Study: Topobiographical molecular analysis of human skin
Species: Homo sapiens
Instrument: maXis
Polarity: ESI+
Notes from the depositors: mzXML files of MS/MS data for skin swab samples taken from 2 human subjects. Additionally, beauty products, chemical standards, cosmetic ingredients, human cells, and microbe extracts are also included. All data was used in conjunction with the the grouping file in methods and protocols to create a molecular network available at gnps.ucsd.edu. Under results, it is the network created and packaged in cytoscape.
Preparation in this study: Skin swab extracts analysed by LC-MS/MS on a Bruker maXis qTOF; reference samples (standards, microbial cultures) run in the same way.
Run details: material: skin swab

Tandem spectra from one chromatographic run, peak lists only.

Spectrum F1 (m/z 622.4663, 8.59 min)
622.4630 : 100 | 619.9608 : 13 | 619.4662 : 21 | 618.9645 : 17 | 618.9032 : 11 | 582.4038 : 13 | 547.3406 : 9 | 385.2497 : 7 | 371.2371 : 7 | 365.1358 : 7 | 349.2576 : 7 | 295.1833 : 7 | 292.2153 : 9 | 269.7203 : 10 | 264.1869 : 10 | 255.1509 : 7 | 253.1826 : 7 | 235.1573 : 18 | 233.1767 : 13 | 215.1638 : 17 | 175.1311 : 14 | 174.1499 : 10 | 158.1289 : 14 | 157.1214 : 21 | 118.0931 : 12 | 117.0866 : 15 | 115.1094 : 10 | 115.0720 : 13

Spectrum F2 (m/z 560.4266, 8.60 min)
560.4220 : 26 | 558.8914 : 43 | 558.4447 : 17 | 558.3583 : 13 | 557.9232 : 11 | 557.4365 : 57 | 554.4188 : 14 | 553.9265 : 46 | 551.3763 : 14 | 550.8857 : 28 | 550.3691 : 22 | 523.3732 : 14 | 465.3445 : 15 | 349.2578 : 27 | 292.2201 : 13 | 291.2193 : 22 | 290.2372 : 11 | 289.2286 : 15 | 233.1740 : 52 | 232.1988 : 25 | 231.1929 : 34 | 231.1563 : 17 | 176.1324 : 15 | 175.1304 : 43 | 174.1592 : 17 | 173.1527 : 100 | 117.0899 : 69 | 115.1090 : 30

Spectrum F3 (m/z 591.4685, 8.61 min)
591.4607 : 100 | 589.9130 : 4 | 588.9138 : 15 | 588.4144 : 16 | 587.9069 : 7 | 583.9498 : 5 | 583.4565 : 12 | 582.9456 : 5 | 570.3423 : 3 | 568.9330 : 4 | 567.8712 : 3 | 554.8655 : 3 | 554.3827 : 5 | 522.3308 : 3 | 483.8271 : 3 | 403.7687 : 4 | 368.7515 : 4 | 337.1035 : 4 | 310.2274 : 3 | 232.1821 : 4 | 232.1609 : 3 | 216.1492 : 3 | 173.1535 : 7 | 129.9846 : 3 | 118.0930 : 4 | 117.0888 : 9 | 115.1108 : 5 | 115.0739 : 4

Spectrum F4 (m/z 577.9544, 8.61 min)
577.9479 : 100 | 572.4132 : 4 | 571.9097 : 9 | 571.4074 : 13 | 570.4329 : 4 | 569.9349 : 19 | 569.4338 : 40 | 568.9332 : 58 | 386.3018 : 3 | 371.2368 : 3 | 356.7808 : 4 | 330.2364 : 4 | 327.7577 : 6 | 299.2404 : 3 | 298.7387 : 11 | 289.2359 : 4 | 272.1971 : 5 | 270.2220 : 4 | 269.7178 : 10 | 243.1725 : 4 | 233.1726 : 6 | 231.1949 : 9 | 175.1306 : 5 | 174.1548 : 3 | 173.1518 : 24 | 157.1199 : 3 | 117.0895 : 12 | 115.1110 : 12

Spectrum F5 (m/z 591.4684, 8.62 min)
591.4625 : 100 | 589.4030 : 9 | 588.9127 : 15 | 588.4139 : 10 | 587.9164 : 11 | 586.4559 : 2 | 583.9555 : 4 | 583.4509 : 13 | 582.9492 : 20 | 581.4258 : 2 | 580.4068 : 4 | 579.8949 : 5 | 579.3975 : 4 | 571.9090 : 2 | 569.4378 : 2 | 568.9322 : 4 | 481.2272 : 3 | 291.2099 : 2 | 290.2326 : 2 | 289.1971 : 2 | 280.6906 : 2 | 262.0824 : 3 | 251.0560 : 3 | 249.0512 : 2 | 231.1977 : 4 | 175.1312 : 2 | 173.1529 : 9 | 117.0908 : 4

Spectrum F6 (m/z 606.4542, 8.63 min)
606.4501 : 100 | 582.4138 : 10 | 573.6044 : 8 | 571.4193 : 8 | 569.4268 : 14 | 568.9415 : 10 | 453.7968 : 8 | 444.3383 : 9 | 429.3462 : 9 | 373.7816 : 8 | 365.1223 : 13 | 364.7653 : 8 | 335.2425 : 10 | 309.1988 : 8 | 301.2103 : 9 | 289.1193 : 8 | 279.1828 : 10 | 277.2097 : 9 | 270.2104 : 8 | 267.1503 : 8 | 232.1762 : 9 | 231.1902 : 7 | 210.0719 : 7 | 174.1604 : 9 | 173.1514 : 22 | 171.1093 : 8 | 117.0887 : 14 | 115.1090 : 9

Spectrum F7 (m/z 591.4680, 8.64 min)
591.4615 : 100 | 589.4136 : 5 | 589.4053 : 4 | 588.9099 : 14 | 588.4109 : 6 | 587.9100 : 5 | 583.9487 : 3 | 583.4486 : 8 | 582.9454 : 11 | 581.3929 : 2 | 580.4012 : 2 | 579.9001 : 2 | 579.3903 : 1 | 569.4279 : 2 | 568.9297 : 2 | 463.3611 : 1 | 425.3103 : 2 | 338.2356 : 1 | 309.2061 : 2 | 290.2394 : 1 | 280.1838 : 2 | 233.1730 : 3 | 231.1939 : 2 | 174.1549 : 2 | 173.1519 : 8 | 157.1221 : 2 | 117.0903 : 2 | 115.1105 : 2

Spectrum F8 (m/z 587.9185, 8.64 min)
587.9121 : 100 | 584.9606 : 6 | 584.9042 : 3 | 584.4035 : 8 | 583.9040 : 3 | 583.4545 : 6 | 582.9465 : 17 | 580.4023 : 6 | 579.8975 : 16 | 579.8150 : 3 | 579.3995 : 16 | 568.9319 : 4 | 339.2222 : 3 | 338.2708 : 3 | 289.2366 : 4 | 280.1799 : 3 | 251.1620 : 3 | 251.0553 : 4 | 233.1773 : 3 | 231.1945 : 8 | 175.1285 : 4 | 173.1530 : 16 | 117.0899 : 5 | 115.1096 : 8

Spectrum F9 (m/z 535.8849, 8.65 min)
535.8792 : 60 | 533.9047 : 62 | 533.4022 : 100 | 510.8824 : 8 | 495.8487 : 7 | 396.9030 : 8 | 372.2342 : 7 | 357.2707 : 9 | 356.7817 : 10 | 347.2871 : 11 | 327.7593 : 9 | 307.7462 : 7 | 307.2582 : 7 | 301.7247 : 7 | 296.9401 : 7 | 279.1737 : 8 | 269.7088 : 14 | 249.2029 : 8 | 241.1990 : 10 | 231.1923 : 11 | 193.1380 : 7 | 175.1352 : 8 | 174.1409 : 9 | 173.1495 : 14 | 117.0906 : 7 | 116.1159 : 8 | 115.1106 : 25 | 97.0622 : 8

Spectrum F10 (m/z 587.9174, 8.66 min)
587.9134 : 100 | 585.4502 : 5 | 584.9031 : 5 | 584.4032 : 7 | 583.9084 : 3 | 583.4487 : 9 | 582.9500 : 15 | 580.9041 : 6 | 580.3975 : 9 | 579.9025 : 19 | 579.3990 : 22 | 569.4392 : 3 | 568.9267 : 6 | 512.3539 : 3 | 396.2578 : 4 | 347.2784 : 3 | 309.2025 : 6 | 307.1002 : 4 | 289.2355 : 4 | 280.1834 : 7 | 231.1975 : 6 | 191.0222 : 3 | 175.1307 : 3 | 174.1551 : 5 | 173.1527 : 22 | 115.1095 : 9

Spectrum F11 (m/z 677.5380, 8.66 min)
677.5333 : 100 | 675.9853 : 10 | 675.8368 : 7 | 674.5118 : 8 | 666.3344 : 7 | 616.8872 : 6 | 583.4461 : 7 | 583.4063 : 8 | 582.9048 : 9 | 582.4030 : 12 | 561.4137 : 6 | 420.1884 : 6 | 366.1359 : 6 | 365.1336 : 8 | 340.2893 : 6 | 338.7538 : 6 | 338.1100 : 6 | 325.2422 : 7 | 301.2001 : 7 | 299.1919 : 8 | 256.1588 : 7 | 251.1716 : 7 | 235.1851 : 6 | 222.1475 : 6 | 202.0329 : 7 | 164.1115 : 6 | 132.1105 : 7 | 101.0592 : 7

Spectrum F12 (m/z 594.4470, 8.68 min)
594.4430 : 58 | 592.4651 : 51 | 591.9654 : 100 | 591.4639 : 67 | 591.3912 : 10 | 590.8928 : 9 | 590.3907 : 4 | 583.9523 : 6 | 583.4518 : 7 | 582.9510 : 15 | 569.4435 : 5 | 568.9296 : 10 | 371.2885 : 4 | 289.2382 : 4 | 231.1942 : 5 | 174.1545 : 5 | 173.1524 : 25 | 117.0899 : 8 | 115.1104 : 12

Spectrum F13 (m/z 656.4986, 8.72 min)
656.4896 : 100 | 654.8680 : 10 | 654.4704 : 16 | 653.9636 : 21 | 653.8594 : 16 | 652.4857 : 9 | 650.9551 : 8 | 648.4771 : 26 | 647.9877 : 22 | 637.5396 : 11 | 616.9291 : 9 | 602.5159 : 14 | 601.5098 : 16 | 590.8917 : 11 | 583.4068 : 23 | 582.9041 : 37 | 582.4021 : 32 | 461.3682 : 8 | 357.2978 : 10 | 339.2870 : 16 | 337.2747 : 18 | 263.2340 : 10 | 247.2482 : 10 | 233.1763 : 10 | 215.1614 : 11 | 175.1233 : 9 | 157.1224 : 19 | 142.0504 : 7

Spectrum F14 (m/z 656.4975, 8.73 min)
656.4912 : 100 | 654.9532 : 6 | 654.4597 : 17 | 653.9614 : 11 | 650.9594 : 6 | 650.4456 : 5 | 648.9793 : 4 | 648.4835 : 14 | 647.9788 : 14 | 601.5193 : 4 | 600.3694 : 3 | 597.4113 : 3 | 583.9034 : 4 | 583.4139 : 6 | 582.9022 : 26 | 582.3979 : 24 | 372.2337 : 3 | 371.2428 : 5 | 349.2628 : 5 | 337.2702 : 3 | 301.6967 : 3 | 290.7185 : 5 | 251.1806 : 4 | 243.1479 : 3 | 233.1725 : 4 | 215.1633 : 5 | 177.1165 : 3 | 157.1194 : 9

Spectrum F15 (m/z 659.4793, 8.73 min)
659.4730 : 100 | 657.4948 : 54 | 656.9951 : 74 | 656.4915 : 86 | 649.4911 : 6 | 648.9877 : 8 | 648.4726 : 12 | 647.9648 : 9 | 635.3749 : 5 | 618.8902 : 5 | 599.0889 : 6 | 591.8988 : 5 | 583.4023 : 10 | 582.9066 : 20 | 582.4018 : 43 | 581.8902 : 6 | 429.2813 : 6 | 407.3047 : 7 | 405.3160 : 5 | 389.2909 : 8 | 261.7057 : 16 | 235.1664 : 8 | 233.1740 : 19 | 224.1638 : 5 | 175.1344 : 12 | 157.1200 : 9 | 117.0899 : 5 | 115.1068 : 5

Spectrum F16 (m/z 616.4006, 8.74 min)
614.4674 : 12 | 613.9563 : 6 | 613.8961 : 6 | 613.4529 : 16 | 605.9211 : 5 | 600.3792 : 6 | 599.4977 : 5 | 597.3881 : 14 | 596.8891 : 11 | 590.3866 : 7 | 584.4149 : 6 | 583.9067 : 7 | 583.4095 : 20 | 582.8998 : 59 | 582.4009 : 100 | 571.4060 : 9 | 569.4290 : 9 | 561.8510 : 6 | 557.3265 : 6 | 548.8449 : 6 | 541.2883 : 5 | 299.7246 : 6 | 263.0808 : 5 | 235.1634 : 5 | 177.1297 : 5 | 175.1309 : 8 | 173.1515 : 5 | 141.1184 : 5

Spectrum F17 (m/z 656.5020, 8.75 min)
656.4938 : 100 | 654.9642 : 4 | 654.4595 : 11 | 653.9561 : 9 | 653.4828 : 3 | 651.4650 : 3 | 650.9658 : 3 | 649.4719 : 3 | 648.9843 : 4 | 648.4816 : 8 | 647.9812 : 10 | 590.8971 : 2 | 583.3998 : 3 | 582.9031 : 11 | 582.3993 : 6 | 408.3110 : 3 | 389.2784 : 3 | 348.7627 : 3 | 322.2243 : 3 | 233.1757 : 4 | 215.1643 : 4 | 175.1332 : 4 | 173.1517 : 3 | 158.1244 : 4 | 157.1210 : 14 | 117.0881 : 7 | 115.0744 : 3 | 99.0775 : 2

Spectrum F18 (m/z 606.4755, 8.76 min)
600.9366 : 17 | 600.4375 : 9 | 599.4579 : 14 | 598.9605 : 39 | 598.4549 : 43 | 597.9526 : 100 | 569.9061 : 7 | 569.4265 : 8 | 568.9360 : 13 | 405.3206 : 8 | 387.2700 : 7 | 386.2903 : 8 | 366.1298 : 9 | 357.7905 : 12 | 289.2365 : 13 | 272.2000 : 11 | 269.7153 : 12 | 260.1292 : 7 | 251.1873 : 7 | 233.1770 : 7 | 231.1928 : 10 | 174.1552 : 10 | 173.1511 : 34 | 117.0886 : 34 | 115.1099 : 21

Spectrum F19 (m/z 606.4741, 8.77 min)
606.4664 : 100 | 601.4402 : 3 | 600.9299 : 5 | 600.4335 : 6 | 599.4589 : 5 | 598.9544 : 7 | 598.4566 : 17 | 597.9531 : 30 | 569.4354 : 3 | 568.9355 : 2 | 485.3491 : 2 | 356.7789 : 3 | 327.7570 : 2 | 301.2169 : 2 | 298.7403 : 4 | 291.2105 : 3 | 289.2328 : 3 | 272.1895 : 2 | 270.2149 : 2 | 269.7158 : 6 | 233.1748 : 3 | 231.1937 : 6 | 214.1546 : 2 | 203.1619 : 3 | 175.1306 : 3 | 173.1520 : 15 | 117.0911 : 3 | 115.1094 : 8

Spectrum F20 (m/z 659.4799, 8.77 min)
659.4736 : 100 | 657.4959 : 54 | 656.9945 : 95 | 656.4948 : 100 | 651.4564 : 6 | 650.4598 : 9 | 648.9766 : 11 | 648.4852 : 12 | 647.9777 : 16 | 353.2287 : 4 | 290.7253 : 6 | 273.2053 : 5 | 261.7050 : 5 | 233.1696 : 6 | 215.1606 : 9 | 158.1268 : 5 | 157.1214 : 22 | 117.0904 : 6 | 115.0748 : 7

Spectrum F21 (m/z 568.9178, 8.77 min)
405.3207 : 9 | 356.7811 : 12 | 347.2769 : 10 | 328.2632 : 6 | 327.7589 : 22 | 301.2148 : 17 | 299.2410 : 12 | 298.7378 : 41 | 291.2152 : 6 | 289.2350 : 18 | 272.1950 : 11 | 270.2182 : 19 | 269.7179 : 42 | 251.1824 : 7 | 243.1751 : 14 | 241.1988 : 10 | 234.1763 : 7 | 233.1730 : 33 | 232.1966 : 6 | 231.1943 : 49 | 214.1543 : 11 | 185.1322 : 6 | 175.1315 : 21 | 174.1574 : 13 | 173.1526 : 100 | 117.0898 : 25 | 116.1146 : 7 | 115.1103 : 42

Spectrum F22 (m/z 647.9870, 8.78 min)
647.9798 : 100 | 645.9710 : 33 | 645.7866 : 21 | 645.4552 : 34 | 644.9531 : 22 | 644.4813 : 37 | 596.4355 : 21 | 582.8994 : 24 | 582.4045 : 42 | 527.3477 : 17 | 429.2870 : 18 | 377.7978 : 16 | 371.2402 : 23 | 353.2361 : 16 | 337.1022 : 52 | 319.7446 : 24 | 280.2135 : 17 | 268.1683 : 17 | 234.1707 : 19 | 233.1715 : 48 | 215.1607 : 24 | 206.1408 : 16 | 175.1290 : 26 | 174.1630 : 16 | 173.1536 : 18 | 157.1213 : 58 | 117.0901 : 34 | 115.1111 : 16

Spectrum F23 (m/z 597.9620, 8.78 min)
597.9575 : 100 | 595.9515 : 11 | 595.4405 : 21 | 594.9414 : 21 | 594.4381 : 32 | 569.4268 : 13 | 568.9327 : 10 | 539.9203 : 9 | 463.3595 : 9 | 405.3133 : 13 | 356.7806 : 19 | 347.2755 : 16 | 330.2471 : 9 | 328.2579 : 11 | 327.7592 : 25 | 308.2404 : 9 | 272.1957 : 15 | 270.7198 : 8 | 270.2208 : 13 | 269.7174 : 36 | 243.1714 : 24 | 241.1997 : 10 | 233.1727 : 14 | 231.1942 : 21 | 175.1336 : 13 | 173.1528 : 57 | 117.0898 : 21 | 115.1108 : 18

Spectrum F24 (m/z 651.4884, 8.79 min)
651.4847 : 100 | 649.9759 : 23 | 649.4729 : 23 | 648.4771 : 22 | 647.9803 : 25 | 647.9274 : 19 | 643.4644 : 16 | 626.4712 : 20 | 625.9654 : 20 | 611.4244 : 28 | 582.8942 : 30 | 582.4023 : 18 | 544.3828 : 16 | 431.2623 : 19 | 365.1220 : 17 | 348.7594 : 20 | 337.1040 : 32 | 291.7331 : 19 | 291.2227 : 27 | 264.1797 : 23 | 261.7058 : 16 | 215.1628 : 32 | 175.1303 : 38 | 173.1508 : 23 | 157.1191 : 36 | 117.0883 : 21 | 115.1090 : 19 | 115.0763 : 18

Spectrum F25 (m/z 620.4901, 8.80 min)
620.4816 : 100 | 618.9328 : 3 | 618.6088 : 2 | 618.4349 : 4 | 617.9277 : 5 | 617.4341 : 8 | 616.9285 : 8 | 612.5206 : 2 | 612.4751 : 5 | 611.9670 : 7 | 598.4526 : 2 | 582.8977 : 3 | 405.3177 : 2 | 399.8274 : 2 | 337.0869 : 2 | 328.2535 : 2 | 321.2563 : 2 | 309.2109 : 2 | 298.7359 : 2 | 289.2369 : 2 | 269.7117 : 2 | 243.1760 : 2 | 231.1939 : 2 | 231.1593 : 2 | 175.1312 : 3 | 173.1527 : 6 | 117.0913 : 2 | 115.1101 : 3

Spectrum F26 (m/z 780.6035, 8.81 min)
780.5941 : 100 | 778.9227 : 4 | 775.0702 : 4 | 773.0687 : 4 | 772.5759 : 13 | 772.0847 : 6 | 751.4572 : 4 | 622.4099 : 4 | 611.9182 : 4 | 609.9510 : 4 | 582.8934 : 6 | 563.3743 : 7 | 506.3340 : 4 | 483.3529 : 6 | 447.2922 : 5 | 291.2151 : 5 | 289.2295 : 5 | 233.1738 : 4 | 231.1935 : 9 | 175.1349 : 9 | 174.1550 : 8 | 173.1504 : 22 | 166.1241 : 4 | 157.1274 : 4 | 117.0899 : 14 | 116.1147 : 4 | 115.1099 : 10 | 99.0810 : 4

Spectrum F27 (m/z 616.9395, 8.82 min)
616.9316 : 100 | 614.4523 : 7 | 613.9175 : 5 | 613.4205 : 9 | 612.9549 : 6 | 612.4723 : 15 | 611.9743 : 13 | 609.9097 : 4 | 609.4112 : 5 | 608.9198 : 16 | 608.4188 : 14 | 598.4509 : 5 | 597.9650 : 6 | 577.3769 : 5 | 456.7024 : 4 | 436.8847 : 4 | 367.2397 : 6 | 347.2758 : 5 | 338.2242 : 6 | 312.7654 : 4 | 309.2065 : 4 | 233.1808 : 5 | 231.1975 : 16 | 175.1313 : 6 | 173.1518 : 19 | 159.1444 : 4 | 117.0898 : 4 | 115.1097 : 6

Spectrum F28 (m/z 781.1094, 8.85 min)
778.8384 : 19 | 776.1331 : 18 | 743.0876 : 17 | 742.3670 : 16 | 737.5101 : 17 | 698.4541 : 16 | 681.3572 : 17 | 654.4021 : 23 | 640.3969 : 31 | 628.3738 : 16 | 612.4180 : 26 | 611.9235 : 51 | 611.4299 : 100 | 603.3257 : 16 | 583.4265 : 19 | 487.3203 : 21 | 447.2935 : 16 | 434.8924 : 20 | 291.2224 : 15 | 269.7170 : 23 | 234.1768 : 20 | 233.1783 : 45 | 203.1676 : 16 | 175.1561 : 16 | 175.1285 : 36 | 173.1531 : 68 | 117.0908 : 43 | 115.1107 : 30

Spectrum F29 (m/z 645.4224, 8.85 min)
643.4762 : 21 | 643.2931 : 5 | 643.1559 : 5 | 642.9774 : 21 | 642.8192 : 5 | 642.4736 : 25 | 642.3754 : 5 | 637.4411 : 9 | 634.9624 : 6 | 634.4637 : 6 | 633.9513 : 6 | 626.9277 : 7 | 625.9086 : 6 | 622.4422 : 6 | 617.9119 : 5 | 612.9341 : 8 | 612.4243 : 28 | 611.9236 : 74 | 611.4234 : 100 | 598.9496 : 5 | 460.8075 : 5 | 328.2572 : 7 | 298.7413 : 5 | 269.7203 : 5 | 255.2302 : 5 | 202.1101 : 7 | 173.1517 : 8 | 115.1113 : 7

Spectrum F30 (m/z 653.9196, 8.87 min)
653.9139 : 48 | 651.9802 : 21 | 651.4843 : 15 | 628.3861 : 12 | 627.9100 : 7 | 625.9023 : 9 | 619.8976 : 8 | 619.4127 : 6 | 613.4136 : 8 | 612.9342 : 13 | 612.4312 : 36 | 611.9243 : 72 | 611.4227 : 100 | 610.3148 : 6 | 603.5267 : 6 | 598.9534 : 8 | 598.4503 : 14 | 597.9589 : 9 | 597.9175 : 5 | 573.4397 : 5 | 544.8658 : 6 | 486.2838 : 5 | 368.6907 : 6 | 339.2882 : 5 | 300.7171 : 5 | 249.0649 : 11 | 173.1491 : 6 | 115.0706 : 9

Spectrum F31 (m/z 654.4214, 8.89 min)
654.4164 : 36 | 652.4913 : 11 | 652.0012 : 9 | 651.9673 : 13 | 651.4808 : 11 | 639.5548 : 8 | 628.8907 : 10 | 628.3881 : 16 | 621.5413 : 9 | 613.4211 : 9 | 612.9230 : 14 | 612.4240 : 26 | 611.9254 : 88 | 611.4238 : 100 | 610.3984 : 8 | 603.5349 : 31 | 598.4404 : 12 | 573.4271 : 9 | 513.3055 : 7 | 369.6840 : 8 | 339.2876 : 42 | 329.2018 : 7 | 290.2326 : 8 | 265.2466 : 9 | 262.1436 : 8 | 233.1679 : 9 | 173.1539 : 11 | 133.1041 : 8

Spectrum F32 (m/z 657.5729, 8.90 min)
639.5598 : 6 | 636.8806 : 7 | 629.3766 : 12 | 628.3922 : 9 | 626.9648 : 8 | 626.8980 : 10 | 625.9199 : 6 | 621.5450 : 10 | 612.9236 : 11 | 612.4229 : 17 | 611.9962 : 7 | 611.9261 : 22 | 611.4235 : 32 | 604.5401 : 17 | 603.5355 : 32 | 596.8792 : 9 | 596.3730 : 13 | 573.3764 : 7 | 531.2296 : 7 | 357.3078 : 9 | 340.2919 : 38 | 339.2888 : 100 | 291.2150 : 11 | 289.2412 : 7 | 211.0905 : 7 | 173.1528 : 13 | 157.1214 : 9 | 115.1155 : 6

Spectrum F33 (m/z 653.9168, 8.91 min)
653.9102 : 38 | 651.8878 : 11 | 651.4754 : 8 | 640.5607 : 7 | 639.5477 : 11 | 629.8909 : 9 | 629.3970 : 15 | 628.8981 : 19 | 628.3782 : 24 | 627.9092 : 8 | 622.4393 : 9 | 621.5350 : 20 | 612.9290 : 27 | 612.4230 : 40 | 611.9246 : 100 | 611.4252 : 99 | 611.2599 : 6 | 604.5392 : 9 | 603.5361 : 23 | 600.4283 : 10 | 598.4506 : 9 | 597.9628 : 10 | 573.4253 : 7 | 411.9481 : 7 | 339.2879 : 49 | 265.2477 : 11 | 189.0022 : 10 | 101.0592 : 7

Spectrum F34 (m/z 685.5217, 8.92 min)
685.5140 : 100 | 683.9793 : 15 | 683.8895 : 7 | 683.4860 : 16 | 683.3987 : 7 | 682.9819 : 22 | 682.8945 : 9 | 682.3767 : 7 | 681.8752 : 8 | 679.4700 : 7 | 677.5063 : 11 | 676.9961 : 8 | 659.8272 : 6 | 658.4796 : 6 | 625.9344 : 6 | 612.9323 : 14 | 612.4808 : 8 | 612.4274 : 32 | 611.9257 : 45 | 611.4204 : 71 | 607.4698 : 6 | 542.8165 : 6 | 377.7820 : 6 | 233.1714 : 6 | 178.1050 : 6 | 157.1210 : 16 | 117.0917 : 10 | 115.0731 : 12

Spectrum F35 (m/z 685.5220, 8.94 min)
685.5151 : 100 | 683.9852 : 4 | 683.4893 : 23 | 682.9847 : 15 | 682.8922 : 6 | 681.9497 : 4 | 677.9937 : 7 | 677.5142 : 13 | 677.0068 : 10 | 659.8969 : 4 | 645.4073 : 4 | 612.9159 : 15 | 612.4301 : 16 | 611.9234 : 13 | 611.4229 : 36 | 608.9377 : 6 | 493.7306 : 4 | 448.2911 : 4 | 443.2916 : 4 | 379.9611 : 4 | 353.2259 : 5 | 319.7582 : 4 | 233.1745 : 10 | 175.1305 : 8 | 173.1518 : 5 | 157.1201 : 20 | 117.0919 : 7 | 99.0823 : 6

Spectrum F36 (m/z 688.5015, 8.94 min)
688.4930 : 78 | 686.5158 : 49 | 686.0154 : 86 | 685.9479 : 9 | 685.7596 : 6 | 685.5148 : 100 | 685.4571 : 8 | 680.4753 : 8 | 679.4652 : 9 | 679.0038 : 5 | 678.6672 : 6 | 677.5076 : 23 | 676.9972 : 9 | 612.9244 : 12 | 612.4218 : 16 | 611.9250 : 27 | 611.4206 : 38 | 543.3433 : 5 | 429.2743 : 5 | 319.7475 : 7 | 291.2262 : 5 | 273.2001 : 6 | 264.1810 : 7 | 233.1835 : 6 | 215.1621 : 12 | 175.1319 : 10 | 157.1210 : 28 | 117.0898 : 10

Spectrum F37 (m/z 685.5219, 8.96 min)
685.5156 : 100 | 683.9917 : 8 | 683.4849 : 9 | 683.3999 : 2 | 683.2712 : 2 | 682.9799 : 6 | 682.8741 : 2 | 682.7493 : 2 | 682.0132 : 3 | 679.4673 : 4 | 677.9999 : 2 | 677.4982 : 8 | 676.9990 : 7 | 641.9509 : 2 | 612.4232 : 4 | 611.9267 : 11 | 611.4241 : 13 | 548.3429 : 2 | 547.3488 : 2 | 371.2456 : 3 | 357.7632 : 2 | 233.1743 : 4 | 215.1664 : 4 | 175.1336 : 3 | 157.1210 : 8 | 117.0885 : 2 | 115.0727 : 3

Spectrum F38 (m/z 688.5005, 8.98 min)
688.4935 : 94 | 686.5174 : 45 | 686.4564 : 7 | 686.0123 : 92 | 685.5157 : 100 | 679.4772 : 4 | 677.9993 : 4 | 677.4988 : 16 | 676.9966 : 7 | 612.4321 : 4 | 611.9332 : 9 | 611.4263 : 9 | 233.1708 : 9 | 215.1651 : 8 | 157.1198 : 11 | 117.0892 : 8 | 99.0783 : 5

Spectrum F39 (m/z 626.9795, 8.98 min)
626.9726 : 100 | 624.7894 : 26 | 624.4668 : 23 | 623.9615 : 34 | 623.4620 : 83 | 622.9520 : 13 | 619.4603 : 14 | 619.1124 : 10 | 598.4600 : 12 | 597.9532 : 18 | 330.2417 : 9 | 327.7583 : 24 | 301.2132 : 10 | 299.7419 : 9 | 299.2387 : 15 | 298.7383 : 39 | 289.2364 : 24 | 270.7141 : 10 | 270.2158 : 11 | 269.7169 : 43 | 233.1729 : 28 | 232.1993 : 9 | 231.1940 : 26 | 175.1304 : 14 | 174.1583 : 11 | 173.1505 : 40 | 117.0901 : 25 | 115.1109 : 24

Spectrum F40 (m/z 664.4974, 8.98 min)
664.4909 : 100 | 662.9865 : 10 | 662.9476 : 11 | 662.8898 : 6 | 662.5214 : 16 | 658.1779 : 6 | 656.1705 : 6 | 637.3712 : 6 | 611.9360 : 9 | 611.4193 : 10 | 610.9262 : 6 | 598.9625 : 5 | 408.3276 : 6 | 385.7919 : 6 | 379.7435 : 6 | 365.1333 : 12 | 356.7932 : 6 | 346.0632 : 5 | 327.1736 : 5 | 269.7114 : 6 | 251.1932 : 8 | 216.9215 : 5 | 215.1593 : 5 | 203.1618 : 7 | 177.1059 : 6 | 173.1504 : 13 | 159.1519 : 5 | 115.1107 : 12

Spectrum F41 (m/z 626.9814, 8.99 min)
626.9736 : 100 | 625.1287 : 11 | 624.7895 : 14 | 624.4669 : 10 | 623.9667 : 18 | 623.4645 : 30 | 622.9591 : 12 | 619.4596 : 11 | 356.7829 : 20 | 327.7577 : 22 | 301.7206 : 14 | 301.2146 : 18 | 299.2429 : 21 | 298.7392 : 30 | 289.2354 : 18 | 270.2203 : 15 | 269.7187 : 47 | 243.1759 : 18 | 234.1775 : 12 | 233.1730 : 38 | 232.1979 : 11 | 231.1945 : 25 | 214.1563 : 13 | 175.1297 : 19 | 174.1563 : 11 | 173.1522 : 52 | 117.0902 : 18 | 115.1110 : 27

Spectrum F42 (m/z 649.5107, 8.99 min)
649.5022 : 100 | 647.4517 : 20 | 646.9508 : 20 | 646.4506 : 31 | 645.9564 : 12 | 641.9895 : 5 | 641.4910 : 6 | 640.9805 : 8 | 638.9441 : 5 | 637.9401 : 9 | 625.9146 : 6 | 612.4213 : 11 | 611.9259 : 9 | 611.4268 : 10 | 597.9420 : 4 | 523.3860 : 6 | 510.8536 : 4 | 347.2704 : 4 | 337.1041 : 12 | 315.9088 : 5 | 289.2380 : 8 | 247.1815 : 4 | 233.1666 : 7 | 231.0507 : 5 | 175.1315 : 7 | 173.1520 : 9 | 157.1195 : 6 | 116.1159 : 4

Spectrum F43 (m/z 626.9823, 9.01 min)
626.9766 : 100 | 625.1333 : 6 | 624.7966 : 6 | 623.4693 : 7 | 405.3169 : 8 | 357.2808 : 6 | 356.7798 : 16 | 347.2786 : 8 | 330.2375 : 7 | 328.2605 : 11 | 327.7612 : 29 | 299.2391 : 14 | 298.7379 : 31 | 289.2352 : 8 | 272.1953 : 6 | 270.2198 : 16 | 269.7176 : 29 | 250.2004 : 9 | 243.1735 : 11 | 233.1736 : 24 | 232.1981 : 8 | 231.1939 : 39 | 214.1544 : 5 | 175.1314 : 9 | 174.1557 : 7 | 173.1531 : 60 | 117.0905 : 15 | 115.1104 : 26

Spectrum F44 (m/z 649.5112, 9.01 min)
649.5057 : 100 | 647.4519 : 7 | 646.9540 : 11 | 646.4540 : 18 | 645.9504 : 14 | 642.5046 : 2 | 642.0007 : 3 | 641.5001 : 4 | 640.9908 : 5 | 638.9531 : 2 | 637.9532 : 2 | 637.4467 : 3 | 627.4799 : 3 | 626.9756 : 2 | 625.9021 : 3 | 599.3725 : 2 | 405.3317 : 2 | 337.1055 : 3 | 312.7578 : 2 | 291.2208 : 2 | 289.2367 : 3 | 233.1730 : 2 | 231.1975 : 3 | 175.1344 : 2 | 173.1523 : 6 | 157.1204 : 2 | 117.0902 : 4 | 115.1104 : 2

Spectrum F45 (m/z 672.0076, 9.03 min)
672.0023 : 98 | 670.4228 : 17 | 669.9344 : 15 | 669.4327 : 25 | 668.9634 : 12 | 665.9794 : 11 | 664.4503 : 8 | 663.9948 : 18 | 662.9822 : 18 | 641.9412 : 15 | 641.4482 : 43 | 640.9471 : 91 | 640.4453 : 100 | 640.3627 : 8 | 639.4323 : 8 | 632.9389 : 16 | 632.4271 : 12 | 626.9723 : 10 | 611.9228 : 8 | 611.4283 : 8 | 348.2830 : 9 | 337.1078 : 8 | 334.7845 : 8 | 233.1738 : 8 | 231.1975 : 19 | 117.0912 : 18 | 115.1126 : 8 | 97.0662 : 8

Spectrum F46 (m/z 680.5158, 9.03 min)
677.9617 : 10 | 677.4637 : 10 | 676.9455 : 12 | 663.4480 : 9 | 657.9306 : 7 | 655.4239 : 8 | 651.4119 : 8 | 641.9503 : 10 | 641.5204 : 8 | 641.4538 : 34 | 640.9449 : 59 | 640.4453 : 100 | 639.4464 : 13 | 611.4186 : 16 | 609.7509 : 8 | 590.3853 : 7 | 567.4128 : 8 | 505.3285 : 7 | 496.5269 : 7 | 426.2421 : 8 | 365.1340 : 15 | 337.1076 : 11 | 291.2195 : 8 | 235.1518 : 8 | 175.1314 : 10 | 173.1538 : 12 | 117.0903 : 17 | 115.0757 : 14

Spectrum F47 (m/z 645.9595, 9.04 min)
645.9540 : 100 | 642.9486 : 4 | 642.4490 : 13 | 641.9521 : 11 | 641.4876 : 8 | 640.9913 : 9 | 638.4489 : 4 | 637.9463 : 4 | 637.4403 : 8 | 626.9800 : 3 | 503.2950 : 2 | 356.7822 : 2 | 338.2284 : 3 | 289.2375 : 3 | 280.1805 : 4 | 233.1762 : 3 | 231.1942 : 6 | 175.1329 : 3 | 173.1528 : 13 | 117.0915 : 7 | 115.1117 : 12

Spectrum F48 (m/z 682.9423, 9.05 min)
682.9378 : 40 | 681.0121 : 44 | 680.4946 : 35 | 656.4282 : 10 | 649.4407 : 9 | 648.9332 : 7 | 644.4042 : 6 | 641.9467 : 13 | 641.4451 : 35 | 641.0148 : 9 | 640.9441 : 80 | 640.4446 : 100 | 561.3969 : 6 | 540.3188 : 6 | 472.8704 : 6 | 371.2317 : 6 | 313.3313 : 6 | 298.7419 : 6 | 290.7244 : 6 | 269.7175 : 6 | 233.1724 : 6 | 231.1546 : 8 | 215.1791 : 6 | 175.1286 : 7 | 173.1529 : 8 | 148.9815 : 6 | 117.0892 : 10 | 115.1103 : 8

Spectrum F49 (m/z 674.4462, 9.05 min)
672.4961 : 14 | 672.0032 : 25 | 671.4998 : 24 | 670.4368 : 6 | 664.5144 : 5 | 662.9809 : 8 | 658.9142 : 7 | 656.9509 : 5 | 655.9357 : 5 | 654.9333 : 16 | 651.4081 : 5 | 641.9506 : 19 | 641.4443 : 32 | 640.9456 : 84 | 640.4445 : 100 | 627.4950 : 7 | 419.2846 : 5 | 405.7776 : 5 | 338.2713 : 7 | 337.1066 : 8 | 292.3028 : 5 | 231.1942 : 6 | 221.1503 : 5 | 192.1587 : 5 | 173.1530 : 5 | 131.0708 : 5 | 115.1119 : 6 | 101.0972 : 6

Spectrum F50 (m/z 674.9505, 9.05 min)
673.4473 : 5 | 672.5007 : 11 | 672.0012 : 17 | 671.5034 : 14 | 671.4114 : 8 | 663.4930 : 5 | 657.9398 : 5 | 655.9363 : 8 | 655.4357 : 10 | 654.9424 : 9 | 652.9821 : 5 | 641.9523 : 23 | 641.4445 : 40 | 640.9455 : 96 | 640.8095 : 4 | 640.4451 : 100 | 627.4792 : 7 | 617.3793 : 5 | 581.7623 : 5 | 365.7842 : 5 | 365.1331 : 9 | 272.1982 : 6 | 255.2275 : 5 | 247.0465 : 4 | 242.0504 : 4 | 183.0719 : 5 | 146.0741 : 4 | 116.0806 : 4

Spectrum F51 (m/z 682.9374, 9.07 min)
682.9344 : 40 | 681.0059 : 10 | 680.5048 : 20 | 680.4105 : 10 | 674.0233 : 7 | 659.3914 : 11 | 658.9896 : 6 | 658.9274 : 7 | 658.4052 : 18 | 657.4096 : 10 | 651.4445 : 9 | 648.4306 : 9 | 641.9440 : 12 | 641.4487 : 30 | 640.9434 : 79 | 640.4467 : 100 | 640.3782 : 11 | 634.4988 : 7 | 627.9814 : 6 | 626.9747 : 8 | 619.4745 : 7 | 615.3939 : 6 | 483.2851 : 7 | 480.8144 : 7 | 251.0579 : 6 | 231.1956 : 9 | 173.1558 : 10 | 150.0582 : 6
